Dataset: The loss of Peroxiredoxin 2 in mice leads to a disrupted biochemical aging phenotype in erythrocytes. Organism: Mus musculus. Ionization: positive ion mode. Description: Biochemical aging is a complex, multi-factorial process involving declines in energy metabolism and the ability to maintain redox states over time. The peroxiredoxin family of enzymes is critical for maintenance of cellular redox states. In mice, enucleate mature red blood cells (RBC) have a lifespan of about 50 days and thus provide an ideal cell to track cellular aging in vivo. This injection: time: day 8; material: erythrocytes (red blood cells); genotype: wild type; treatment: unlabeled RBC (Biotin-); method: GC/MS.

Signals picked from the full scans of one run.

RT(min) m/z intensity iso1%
4.11 96.1 7.7e4 -
4.12 100.0 9.2e4 -
4.13 115.1 8.4e4 -
4.14 87.1 6.9e4 -
4.14 206.2 1.1e5 -
4.14 295.1 1.3e5 -
4.15 191.1 1.5e5 -
4.15 193.2 7.8e4 -
4.15 189.2 7.5e4 -
4.15 295.3 6.7e4 -
4.15 205.3 6.2e4 -
4.16 132.2 5.9e4 -
4.16 206.5 1.1e5 -
4.17 190.8 1.4e5 -
4.17 100.1 6.9e4 -
4.18 119.8 8.2e4 -
4.18 133.0 1.1e5 -
4.18 145.8 6.4e4 -
4.19 318.1 1.9e5 -
4.19 225.2 9.6e4 -
4.19 131.1 8.2e4 -
4.19 116.1 7.5e4 -
4.19 221.2 5.8e4 -
4.21 174.3 6.7e4 -
4.21 83.9 6.4e4 -
4.21 58.2 1.5e5 -
4.21 229.1 1.1e5 -
4.21 71.1 1.0e5 -
4.21 56.1 9.4e4 -
4.21 173.8 6.9e4 -
4.22 100.0 7.5e4 -
4.22 193.1 7.3e4 -
4.22 66.1 5.9e4 -
4.22 151.1 6.7e4 -
4.23 96.7 7.6e4 -
4.23 187.3 7.1e4 -
4.23 103.0 5.9e4 -
4.23 280.8 8.1e4 -
4.24 86.3 7.5e4 -
4.24 117.0 6.1e4 -
4.24 96.0 5.9e4 -
4.26 72.1 1.5e5 -
4.26 83.9 7.0e4 -
4.27 146.4 1.2e5 -
4.27 170.0 8.8e4 -
4.27 100.0 6.2e4 -
4.29 71.8 1.5e5 -
4.29 57.1 1.3e5 -
4.30 145.7 8.2e4 -
4.30 192.7 6.3e4 -
4.31 208.1 2.2e5 -
4.31 209.1 1.5e5 17
4.31 66.1 7.0e4 -
4.31 295.2 6.4e4 -
4.32 156.1 9.2e4 -
4.32 97.9 8.3e4 -
4.32 170.0 6.5e4 -
4.32 171.2 8.0e4 -
4.33 206.2 8.4e4 -
4.33 127.8 7.3e4 -
4.33 78.0 6.3e4 -
4.33 172.9 1.1e5 -
4.33 78.3 7.3e4 -
4.34 177.3 5.9e4 -
4.35 151.1 2.0e5 -
4.35 99.2 1.3e5 -
4.36 56.1 3.0e5 -
4.36 65.4 2.9e5 -
4.36 105.1 2.4e5 -
4.36 69.1 2.2e5 -
4.36 86.1 2.1e5 -
4.36 64.8 2.1e5 -
4.36 216.9 2.0e5 -
4.36 113.7 1.6e5 -
4.36 113.0 1.6e5 -
4.36 281.1 1.5e5 -
4.36 85.1 1.5e5 -
4.36 94.5 1.1e5 -
4.36 142.7 7.7e4 -
4.36 84.1 7.6e4 -
4.36 195.0 6.5e4 -
4.36 120.9 6.4e4 -
4.36 143.4 2.3e5 -
4.36 53.0 2.2e5 -
4.36 187.9 1.7e5 -
4.36 94.0 1.6e5 -
4.36 170.1 1.0e5 -
4.36 96.0 9.1e4 -
4.36 128.2 7.3e4 -
4.36 50.7 7.0e4 -
4.36 202.5 6.7e4 -
4.36 54.1 6.7e4 -
4.36 83.2 5.9e4 -
4.40 267.1 6.7e4 -
4.40 96.2 6.1e4 -
4.40 187.7 6.6e4 -
4.41 282.2 6.3e4 -
4.41 206.0 6.0e4 -
4.42 103.1 8.5e4 -
4.42 222.2 2.2e5 -
4.42 133.0 1.3e5 -
4.42 223.1 1.2e5 -
4.43 146.2 8.8e4 -
4.44 170.2 8.4e4 19
4.45 76.1 2.2e5 -
4.45 151.0 9.0e4 -
4.45 78.0 8.8e4 -
4.46 272.1 1.7e5 14
4.46 100.1 1.6e5 -
4.46 59.1 1.5e5 -
4.46 104.1 1.5e5 -
4.46 56.1 1.3e5 -
4.46 71.2 1.3e5 -
4.46 58.1 1.2e5 -
4.46 149.0 1.1e5 -
4.46 194.2 7.8e4 -
4.46 130.7 7.4e4 -
4.46 176.9 7.1e4 -
4.46 71.7 2.5e5 -
4.46 318.1 1.7e5 31
4.46 242.1 1.6e5 27
4.46 102.2 1.5e5 -
4.46 193.1 1.4e5 -
4.46 70.1 9.0e4 -
4.46 105.1 7.4e4 -
4.46 55.2 6.6e4 -
4.46 57.2 5.8e4 -
4.46 225.1 2.8e5 19
4.49 206.6 1.8e5 -
4.49 96.0 7.7e4 -
4.49 118.1 1.0e5 -
4.49 102.1 8.3e4 -
4.49 267.0 6.8e4 -
4.50 191.1 1.2e5 -
4.50 132.2 8.4e4 -
4.52 115.9 6.5e4 -
4.52 78.0 6.1e4 -
4.53 68.9 1.1e5 -
4.54 206.0 8.5e4 -
4.55 208.9 7.3e4 -
4.56 96.0 8.7e4 -
4.57 191.1 1.1e5 -
4.58 55.0 7.6e4 -
4.58 206.2 8.1e4 -
4.59 100.0 7.8e4 10
4.60 66.0 2.2e5 -
4.60 58.1 8.6e4 -
4.60 86.1 7.6e4 -
4.60 115.0 6.5e4 -
4.60 189.2 6.4e4 -
4.61 66.3 1.3e5 -
4.61 131.2 1.1e5 -
4.61 144.8 8.1e4 -
4.61 119.3 6.3e4 -
4.61 59.1 1.2e5 -
4.61 84.2 6.1e4 -
4.61 96.2 6.0e4 -
4.62 267.2 6.7e4 22
4.62 56.1 6.6e4 -
4.63 95.9 8.3e4 -
4.64 282.2 6.5e4 -
4.64 133.1 1.3e5 -
4.64 162.8 8.7e4 -
4.64 132.7 7.3e4 -
4.65 146.2 6.0e4 -
4.69 141.2 1.2e5 -
4.69 189.3 1.1e5 -
4.69 59.1 2.9e5 11
4.69 101.0 2.7e5 -
4.69 102.9 1.4e5 -
4.69 190.3 7.5e4 -
4.69 88.3 6.4e4 -
4.69 186.9 6.2e4 -
4.69 142.2 2.5e5 -
4.71 95.1 6.1e4 -
4.71 130.7 6.6e4 -
4.71 93.0 6.6e4 -
4.72 142.7 1.4e5 -
4.72 62.3 9.6e4 -
4.72 269.0 8.9e4 -
4.72 54.1 3.0e5 -
4.72 63.0 2.7e5 -
4.72 79.0 2.6e5 -
4.72 83.1 2.6e5 -
4.72 99.0 2.3e5 -
4.72 169.3 1.6e5 -
4.72 270.2 1.5e5 -
4.72 50.5 1.3e5 -
4.72 107.0 1.3e5 8
4.72 81.0 1.3e5 -
4.72 53.1 1.1e5 -
4.72 135.1 9.9e4 -
4.72 104.0 9.2e4 -
4.72 81.9 8.8e4 -
4.72 125.9 8.4e4 -
4.72 195.1 7.2e4 -
4.72 125.0 6.9e4 -
4.72 52.2 6.6e4 -
4.73 119.3 1.8e5 -
4.73 68.2 1.7e5 -
